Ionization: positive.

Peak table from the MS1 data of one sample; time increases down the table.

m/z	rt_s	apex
207.159	1028	2.1e5
167.982	1028	2.0e5
170.981	1028	1.9e5
327.908	1028	1.9e5
207.985	1031	7.3e5
331.885	1031	6.8e5
466.249	1031	3.1e5
329.930	1031	3.1e5
264.004	1031	2.6e5
228.007	1031	2.4e5
173.030	1034	4.2e5
286.921	1034	4.0e5
180.990	1034	2.0e5
204.967	1037	1.1e6
184.985	1037	9.8e5
199.987	1037	7.5e5
172.977	1037	4.3e5
184.961	1037	3.9e5
185.008	1037	2.6e5
432.851	1037	2.2e5
145.438	1037	1.6e5
198.017	1037	1.4e5
257.968	1040	3.7e5
227.984	1040	3.2e5
241.884	1040	2.0e5
207.985	1043	8.1e5
448.350	1043	7.4e5
331.885	1043	7.0e5
196.017	1043	4.2e5
195.993	1043	4.1e5
181.014	1043	2.4e5
228.007	1043	2.3e5
183.988	1043	2.2e5
225.987	1047	5.8e5
235.980	1047	3.5e5
263.991	1047	1.7e5
309.937	1050	5.3e5
211.004	1050	4.0e5
199.996	1050	3.9e5
217.998	1050	3.3e5
